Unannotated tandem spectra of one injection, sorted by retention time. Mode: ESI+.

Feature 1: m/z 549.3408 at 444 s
119.086:71 161.061:82 216.072:65 235.137:63 258.155:63 276.162:94 377.190:83 378.227:100 394.695:63 489.319:72

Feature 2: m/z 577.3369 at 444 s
122.164:26 138.172:24 170.930:24 186.944:23 240.961:100 242.959:48 274.151:25 411.159:27 501.371:36 577.339:35

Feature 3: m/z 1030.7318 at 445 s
202.126:7 230.115:8 266.137:17 404.208:14 456.305:7 457.314:11 516.329:100 517.332:32 518.330:7 537.394:9

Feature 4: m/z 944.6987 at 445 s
107.086:7 226.955:18 350.883:7 428.072:7 430.292:100 431.294:33 431.348:11 435.292:7 537.396:53 538.393:24

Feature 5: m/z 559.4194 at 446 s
202.158:12 301.172:18 366.145:11 388.060:11 391.219:11 444.966:11 474.376:13 517.337:11 530.567:11 559.414:100

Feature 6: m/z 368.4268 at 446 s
203.147:12 267.971:9 294.710:17 311.082:13 312.319:21 322.213:18 328.167:14 362.157:19 364.376:8 368.423:100

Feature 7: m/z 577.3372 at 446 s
170.942:31 240.960:70 242.958:100 301.210:36 357.144:36 409.139:47 409.303:36 411.149:52 574.449:41 575.419:61

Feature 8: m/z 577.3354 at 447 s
205.130:29 224.935:29 240.190:37 240.957:100 241.960:29 242.964:73 292.163:29 299.286:29 409.149:60 411.259:28

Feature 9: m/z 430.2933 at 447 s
210.096:49 244.086:30 311.300:35 312.295:44 313.241:40 347.150:35 388.178:36 427.341:100 428.324:30 428.352:79

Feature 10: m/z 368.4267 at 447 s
268.269:12 284.296:15 296.315:6 301.214:12 305.282:14 323.690:5 324.324:11 366.206:10 368.425:100

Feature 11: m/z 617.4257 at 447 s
240.960:100 242.957:31 329.112:11 409.146:24 411.143:13 577.331:43 578.349:18 579.331:22 615.366:15 617.425:27

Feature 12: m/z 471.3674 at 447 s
141.095:13 168.139:16 234.155:16 345.084:18 349.129:12 388.994:13 413.210:12 468.960:14 469.311:12 471.365:100

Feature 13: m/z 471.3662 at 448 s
116.050:16 128.110:6 172.112:6 180.071:6 218.069:7 331.152:9 453.937:9 469.258:6 469.305:7 471.368:100

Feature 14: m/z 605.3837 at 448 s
117.094:11 238.983:13 240.172:10 241.148:10 286.742:11 521.397:12 537.391:100 538.404:45 603.406:25 603.423:14

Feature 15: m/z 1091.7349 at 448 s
240.961:29 242.956:12 409.148:26 410.155:20 411.143:24 577.337:100 578.335:15 579.331:79 580.336:18 581.340:11

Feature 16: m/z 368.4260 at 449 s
156.983:21 173.073:22 181.116:18 191.118:23 271.049:18 290.129:13 312.284:15 324.318:19 366.408:18 368.423:100

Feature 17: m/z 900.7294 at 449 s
95.085:83 107.083:86 143.017:84 163.148:58 164.149:55 173.132:100 175.144:64 181.159:81 199.195:58 537.382:83

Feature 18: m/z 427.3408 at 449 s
118.072:10 165.095:9 173.859:11 295.158:11 311.303:9 327.875:8 352.369:8 392.460:11 406.999:11 427.342:100

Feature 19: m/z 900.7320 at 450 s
95.085:79 107.086:52 119.086:50 143.017:51 163.145:100 175.149:97 209.181:73 228.199:69 383.309:49 537.395:92

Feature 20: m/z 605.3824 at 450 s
125.101:17 191.126:18 251.133:16 298.216:17 447.321:16 537.393:81 538.401:100 544.370:21 603.419:29 603.464:20

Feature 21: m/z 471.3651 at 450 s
114.848:17 116.052:17 172.112:21 239.124:19 300.195:18 411.238:20 418.971:18 456.251:22 469.374:16 471.370:100

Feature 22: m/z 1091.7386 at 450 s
240.956:9 242.958:14 409.148:25 411.146:8 538.391:6 577.334:100 578.337:22 579.333:55 580.331:12 581.339:5

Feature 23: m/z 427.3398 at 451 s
105.064:16 172.053:19 222.125:14 226.948:17 231.005:14 367.200:17 379.250:14 385.270:16 425.285:14 427.342:100

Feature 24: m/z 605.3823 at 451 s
145.092:12 283.003:11 405.775:12 415.240:14 475.521:11 537.394:100 538.398:42 543.390:11 603.398:15 603.433:17

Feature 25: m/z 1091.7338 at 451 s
240.958:27 242.954:7 409.147:37 411.146:9 512.798:5 561.180:7 577.336:100 578.340:32 579.333:51 580.334:25

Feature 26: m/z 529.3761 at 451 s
106.005:20 115.023:18 135.055:25 143.016:100 161.038:23 225.075:23 342.250:18 401.242:18 494.548:18 529.370:55

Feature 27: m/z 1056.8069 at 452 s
537.395:90 538.399:100 539.397:50 540.397:15 541.402:3

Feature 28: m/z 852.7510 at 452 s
101.038:18 129.112:15 143.017:100 149.128:24 153.129:17 161.027:18 339.245:15 339.290:59 537.399:50 540.423:18

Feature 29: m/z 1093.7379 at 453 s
240.961:45 242.959:12 409.148:61 411.148:28 413.144:10 577.334:100 578.344:46 579.334:59 580.336:24 581.331:11

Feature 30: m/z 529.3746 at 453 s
114.855:19 115.021:50 116.982:23 143.013:100 161.023:19 262.200:18 264.943:24 283.261:18 355.916:20 529.375:56

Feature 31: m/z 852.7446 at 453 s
111.043:24 143.018:76 144.018:30 161.023:26 265.244:24 337.094:25 339.277:31 340.287:27 537.397:100 538.398:31

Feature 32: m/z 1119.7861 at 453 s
265.954:7 472.488:7 521.385:7 537.397:100 538.398:31 574.974:7 603.408:14 604.384:7 608.421:7 1064.760:7

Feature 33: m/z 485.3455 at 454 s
123.116:18 190.038:15 201.059:22 271.150:21 295.312:29 420.867:18 432.055:18 439.325:14 482.280:15 485.348:100

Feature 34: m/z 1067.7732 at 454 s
273.196:12 298.996:12 437.774:12 537.386:28 551.408:26 552.772:15 553.259:13 553.370:100 554.377:28 555.364:13

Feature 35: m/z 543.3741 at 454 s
132.944:62 136.934:62 147.969:51 148.956:50 162.937:79 174.963:51 184.948:53 540.394:100 540.862:70 541.405:86

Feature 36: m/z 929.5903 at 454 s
116.054:20 172.118:20 415.189:100 416.193:65 417.180:20 417.343:12 493.221:12 537.398:42 538.405:18 539.394:14

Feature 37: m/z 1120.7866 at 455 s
233.887:7 243.108:6 503.694:7 529.650:7 537.394:100 538.396:31 539.394:36 543.857:6 603.388:10 642.376:7

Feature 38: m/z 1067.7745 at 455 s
313.189:15 351.868:12 404.038:14 450.788:15 537.398:29 551.414:31 553.372:100 554.381:32 555.360:22 730.448:12

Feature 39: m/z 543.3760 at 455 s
148.934:47 156.144:53 180.945:70 184.940:48 220.983:46 223.014:46 261.037:50 410.013:46 540.392:100 541.409:49

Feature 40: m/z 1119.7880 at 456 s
180.948:10 234.988:7 249.021:7 345.243:9 401.932:7 537.394:100 538.398:15 539.390:15 577.320:8 1093.540:8

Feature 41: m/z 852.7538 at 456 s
142.123:28 143.018:100 179.038:32 275.276:28 303.304:30 329.215:75 330.229:28 411.143:28 537.407:56 849.503:29

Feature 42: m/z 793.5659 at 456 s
143.014:89 184.896:100 291.120:70 354.119:71 364.178:95 535.889:98 537.390:70 745.354:75 767.451:70 791.497:100

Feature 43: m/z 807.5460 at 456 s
147.130:45 226.953:48 228.952:37 253.023:35 483.050:39 537.404:44 538.387:36 693.359:39 807.547:100 807.555:64

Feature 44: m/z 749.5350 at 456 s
178.089:12 233.075:12 243.102:15 288.153:15 492.179:12 537.371:20 663.435:15 709.353:16 747.447:13 749.542:100

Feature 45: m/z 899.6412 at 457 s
149.141:4 329.225:5 385.180:5 385.231:17 515.321:4 535.309:4 537.395:100 538.400:34 539.403:6 540.402:8

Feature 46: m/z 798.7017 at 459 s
115.021:34 143.017:100 144.021:26 161.027:32 216.991:27 284.293:75 285.302:32 537.392:36 543.384:38 719.484:27

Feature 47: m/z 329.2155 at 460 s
146.937:51 164.933:44 165.889:45 180.947:100 181.018:45 182.941:73 199.089:49 220.995:50 223.080:47 240.268:44

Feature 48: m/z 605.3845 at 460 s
193.988:14 208.895:15 310.315:14 339.019:15 423.404:18 488.359:15 514.853:14 537.392:100 538.405:37 539.392:63

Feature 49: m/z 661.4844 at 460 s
208.139:12 251.121:13 277.119:13 297.149:14 354.068:17 433.303:13 654.414:12 659.398:15 659.536:12 661.490:100

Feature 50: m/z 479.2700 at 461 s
102.069:16 109.066:20 109.101:14 174.112:17 239.079:15 256.948:15 260.200:14 280.065:15 423.306:15 479.265:100

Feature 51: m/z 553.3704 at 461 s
115.019:33 116.076:36 200.056:44 213.061:38 244.283:43 298.340:32 326.307:37 439.214:37 550.624:80 551.383:100

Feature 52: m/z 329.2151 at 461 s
116.929:35 133.903:37 144.941:35 146.938:63 162.936:100 164.933:68 177.023:41 208.961:37 220.980:49 231.012:39

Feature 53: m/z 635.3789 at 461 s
135.071:42 158.963:58 159.085:49 205.084:50 211.097:95 223.096:51 251.091:100 575.358:61 632.458:48 635.381:61

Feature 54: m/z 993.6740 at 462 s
226.956:16 455.258:15 475.292:13 479.105:13 479.269:50 480.264:23 537.395:100 538.395:37 539.402:17 704.330:16

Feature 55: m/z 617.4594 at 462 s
162.936:16 186.949:16 196.947:13 240.958:69 242.959:35 294.140:13 577.340:25 578.331:27 579.319:15 617.461:100

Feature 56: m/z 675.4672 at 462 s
171.154:14 253.118:12 271.810:12 339.348:14 345.181:12 462.309:14 537.398:82 537.509:12 671.498:12 675.471:100

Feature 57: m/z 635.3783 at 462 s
189.091:41 205.082:95 211.096:60 251.091:69 269.101:58 523.255:42 575.357:74 632.440:76 633.448:100 635.372:64

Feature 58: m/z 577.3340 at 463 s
124.085:20 168.942:32 224.956:20 240.959:100 242.964:28 303.162:23 411.146:30 463.240:21 574.433:51 575.449:26

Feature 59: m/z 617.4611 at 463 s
168.939:27 186.951:40 190.962:21 240.961:100 241.962:21 242.956:30 409.150:36 577.335:38 578.339:24 617.453:74

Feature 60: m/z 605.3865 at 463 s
194.998:12 200.867:13 230.802:11 440.202:13 463.233:16 537.394:100 538.402:34 539.390:13 583.025:12 603.410:14

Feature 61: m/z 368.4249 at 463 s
183.069:92 199.965:94 231.962:81 255.078:100 255.107:69 263.148:52 264.108:21 270.070:63 299.072:83 355.218:65

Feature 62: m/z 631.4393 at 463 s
205.088:17 209.084:29 251.090:43 255.170:17 262.020:20 269.108:16 575.339:28 577.335:20 628.908:16 631.435:100

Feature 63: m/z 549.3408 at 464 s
161.056:54 179.071:66 189.056:70 225.078:48 437.217:100 439.215:56 489.331:89 490.323:48 547.368:47 549.338:93

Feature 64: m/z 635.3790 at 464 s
205.087:64 223.093:44 251.093:100 252.088:43 308.148:43 463.229:53 576.355:45 632.436:77 633.444:48 635.375:89

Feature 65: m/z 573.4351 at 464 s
186.959:13 222.954:12 223.145:14 247.103:16 306.149:14 326.177:15 337.185:14 409.154:27 455.393:14 573.433:100

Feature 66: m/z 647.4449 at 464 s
183.066:24 255.244:21 396.279:23 423.197:21 432.345:22 507.750:24 560.648:20 565.309:22 645.410:21 647.450:100

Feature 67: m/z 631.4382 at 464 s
135.085:22 158.962:26 168.857:23 233.086:23 251.093:54 404.209:22 572.408:25 575.349:31 618.397:25 631.441:100

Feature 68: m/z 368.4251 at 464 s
114.092:20 163.081:26 198.126:25 233.222:23 274.201:18 345.136:7 345.266:7 368.426:100

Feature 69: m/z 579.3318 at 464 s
196.954:27 224.938:30 240.962:100 242.008:35 242.956:53 246.203:26 409.147:27 497.350:31 576.873:30 579.336:44

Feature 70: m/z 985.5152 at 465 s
116.053:24 143.015:14 172.116:66 286.034:11 471.105:100 472.105:34 473.105:82 474.106:18 475.099:9 537.414:14

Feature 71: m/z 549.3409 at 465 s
133.064:28 161.061:65 179.070:59 189.059:33 207.066:49 225.079:42 377.189:22 437.209:28 490.325:24 549.337:100

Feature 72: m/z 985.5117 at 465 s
116.053:21 128.144:11 172.116:56 173.118:9 286.034:14 471.107:100 472.112:34 473.104:61 474.108:10 475.103:8

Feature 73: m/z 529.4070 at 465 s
115.018:27 133.064:36 143.016:63 156.072:20 161.060:17 180.140:18 189.058:19 225.078:42 247.926:20 529.410:100

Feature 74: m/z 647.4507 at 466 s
135.080:10 166.091:9 195.082:10 213.113:11 240.950:10 535.323:13 537.404:12 538.403:11 609.290:11 647.453:100

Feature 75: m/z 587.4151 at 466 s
182.897:12 221.116:14 250.878:13 251.136:16 253.058:14 341.206:14 392.236:12 398.207:12 584.925:12 587.413:100

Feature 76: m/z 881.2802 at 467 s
116.054:26 172.116:55 173.120:5 174.111:5 286.034:9 471.105:100 472.108:26 473.105:80 474.107:13 475.102:13

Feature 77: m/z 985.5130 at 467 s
116.052:27 128.143:10 172.116:56 173.119:22 286.040:27 471.103:100 472.107:55 473.106:75 474.107:19 475.092:17

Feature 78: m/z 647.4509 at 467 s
132.104:17 148.088:14 227.086:15 353.936:15 535.330:21 535.366:15 537.392:32 615.371:16 645.478:18 647.446:100

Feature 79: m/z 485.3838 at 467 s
140.147:14 143.086:13 173.159:14 227.858:17 233.155:13 321.221:15 377.214:14 390.063:16 399.291:15 485.381:100

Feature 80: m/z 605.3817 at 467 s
129.987:28 149.056:14 177.115:17 313.044:20 323.132:19 435.056:17 487.039:14 537.398:100 538.393:49 603.424:35

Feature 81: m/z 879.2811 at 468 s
116.053:21 128.144:14 172.117:51 173.119:18 268.027:11 286.035:12 471.104:100 472.109:37 473.102:66 474.103:37

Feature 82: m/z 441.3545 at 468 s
160.120:25 181.046:29 185.888:25 214.912:27 243.055:32 371.162:29 373.174:31 393.174:33 439.496:29 441.355:100

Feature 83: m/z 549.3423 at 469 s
125.169:57 161.061:56 179.069:59 185.105:70 207.065:100 434.249:70 439.247:73 491.308:69 546.380:58 547.374:86

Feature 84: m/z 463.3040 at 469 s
123.085:23 192.115:24 209.070:24 351.184:40 352.172:24 352.209:26 356.776:27 361.233:27 461.331:50 463.301:100

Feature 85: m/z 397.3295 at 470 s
132.997:30 135.117:23 141.024:33 186.902:45 243.263:29 261.881:21 307.132:32 329.242:33 379.305:29 397.331:100

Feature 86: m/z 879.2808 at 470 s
116.052:14 158.965:8 172.116:41 289.035:11 471.107:100 472.111:26 473.104:78 474.105:20 475.089:8 537.398:15

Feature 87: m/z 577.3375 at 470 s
128.950:42 186.948:63 222.946:36 240.962:98 242.963:100 409.154:56 410.143:38 410.173:38 411.144:62 467.263:36

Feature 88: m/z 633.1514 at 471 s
128.167:50 206.131:50 260.148:53 266.136:54 291.232:50 317.227:50 356.062:52 527.294:50 631.424:100 633.153:91

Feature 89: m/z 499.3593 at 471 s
123.114:23 127.984:23 143.055:23 143.086:26 171.036:22 174.093:22 497.238:28 497.331:29 497.811:28 499.359:100

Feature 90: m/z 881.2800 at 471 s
116.053:38 172.071:19 172.114:81 174.109:21 286.027:19 371.162:23 471.110:100 473.105:97 474.102:21 475.101:20

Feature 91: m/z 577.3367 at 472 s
139.058:28 158.969:25 168.943:34 170.940:26 240.961:91 242.958:100 322.238:25 409.148:49 411.148:57 521.215:29

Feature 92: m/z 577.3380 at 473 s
99.057:32 168.926:38 178.935:36 240.960:51 242.962:100 343.054:32 411.143:46 510.854:34 574.432:33 574.837:37

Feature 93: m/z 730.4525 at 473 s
219.119:37 261.067:37 300.166:74 611.409:41 672.439:39 727.486:45 727.506:54 727.516:62 728.498:100 730.445:87

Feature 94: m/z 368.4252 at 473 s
120.935:11 169.971:9 185.040:9 217.039:10 238.261:14 301.974:11 350.191:9 353.165:10 361.098:11 368.425:100

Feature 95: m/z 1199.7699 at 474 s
165.036:15 219.175:31 283.031:13 521.112:14 537.388:32 764.466:14 921.590:16 923.647:17 1181.178:13 1199.770:100

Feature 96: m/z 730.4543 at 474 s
233.124:39 259.157:35 300.170:40 346.181:45 371.167:41 391.281:51 727.493:59 728.012:43 728.490:52 730.445:100

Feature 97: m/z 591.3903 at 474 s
184.892:22 221.077:22 281.285:23 367.136:30 417.157:22 435.227:21 479.257:37 552.329:22 589.406:29 591.389:100

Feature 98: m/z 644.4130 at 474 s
234.155:42 256.133:54 321.170:42 472.263:47 474.275:57 535.334:59 584.390:59 585.394:41 642.421:72 644.422:100

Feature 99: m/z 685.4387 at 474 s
203.062:46 265.154:43 297.272:70 323.165:53 465.236:47 491.372:43 609.270:55 682.478:68 683.437:53 685.439:100

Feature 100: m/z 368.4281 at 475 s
152.940:16 163.101:12 200.005:10 215.090:15 302.102:15 324.325:14 343.073:13 366.130:13 366.858:5 368.426:100

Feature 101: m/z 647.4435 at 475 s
216.110:18 234.148:28 302.145:22 405.183:19 528.346:21 534.286:19 535.316:23 644.422:43 645.421:20 647.442:100

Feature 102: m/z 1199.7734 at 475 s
205.126:15 216.918:9 219.174:12 289.205:10 532.767:8 537.396:9 540.392:9 899.600:9 921.595:9 1199.761:100

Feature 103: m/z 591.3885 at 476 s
101.860:32 181.052:29 184.883:27 201.099:25 449.657:26 479.259:52 480.269:31 537.375:26 589.432:60 591.384:100

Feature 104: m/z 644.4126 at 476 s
234.155:13 262.149:11 274.146:23 280.158:18 320.159:13 473.270:11 584.397:16 586.417:11 642.424:100 644.421:21

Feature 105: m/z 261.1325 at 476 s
161.109:48 201.149:41 202.872:47 215.099:48 233.103:100 246.072:41 246.131:50 248.133:84 249.125:23 261.129:54

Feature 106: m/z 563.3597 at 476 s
151.074:54 163.109:31 179.071:100 197.078:60 239.092:32 391.204:30 449.267:43 451.231:33 560.390:79 561.392:44

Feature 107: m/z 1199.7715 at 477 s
150.122:9 219.181:7 231.102:8 537.402:10 564.243:9 621.276:7 841.385:7 899.587:8 1061.699:8 1199.774:100

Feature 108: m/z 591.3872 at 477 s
184.889:21 252.878:22 311.318:21 385.185:21 391.204:21 461.265:29 479.263:36 588.418:30 589.434:22 591.388:100

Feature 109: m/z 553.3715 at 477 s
236.133:69 249.163:34 276.119:28 298.359:33 463.285:27 550.631:100 551.346:28 551.381:45 551.634:65 551.833:27

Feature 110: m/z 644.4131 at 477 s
234.154:8 262.154:10 289.043:9 321.150:9 477.327:13 535.322:10 584.387:17 586.415:10 642.425:100 644.414:12

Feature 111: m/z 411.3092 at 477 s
116.065:94 168.868:43 270.761:100 340.379:62 343.146:96 353.124:45 366.401:83 371.166:70 372.157:81 382.335:55

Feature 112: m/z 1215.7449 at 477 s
158.963:64 226.945:32 243.934:33 337.730:37 537.375:30 650.433:35 817.415:36 871.461:32 975.242:29 1215.755:100

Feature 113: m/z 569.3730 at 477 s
105.073:47 158.965:47 181.050:100 189.063:55 195.007:52 207.061:58 226.951:53 293.090:52 423.977:47 429.272:59

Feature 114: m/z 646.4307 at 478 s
189.127:25 205.088:23 216.140:24 234.143:23 262.142:23 302.138:27 586.409:70 643.424:39 644.414:35 646.430:100

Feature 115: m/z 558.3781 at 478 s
234.117:18 252.125:18 334.130:23 388.243:32 446.249:62 447.244:31 448.271:20 500.370:49 501.381:18 558.376:100

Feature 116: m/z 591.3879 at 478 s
136.114:23 213.120:33 294.181:23 420.183:23 453.149:23 461.239:36 479.261:33 545.360:33 589.426:52 591.383:100

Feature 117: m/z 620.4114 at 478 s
140.083:7 144.073:8 176.145:8 240.959:11 310.315:10 330.248:7 421.260:7 577.341:7 617.437:8 620.415:100

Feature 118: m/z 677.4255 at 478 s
206.097:42 280.092:27 505.266:27 565.297:37 617.401:50 618.396:46 642.424:46 642.925:48 675.465:54 677.431:100

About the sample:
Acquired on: maXis
Run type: standard
Method: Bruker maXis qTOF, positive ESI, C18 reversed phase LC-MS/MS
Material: natural product library compound MLS001047529
Study: NIH Natural Products Library
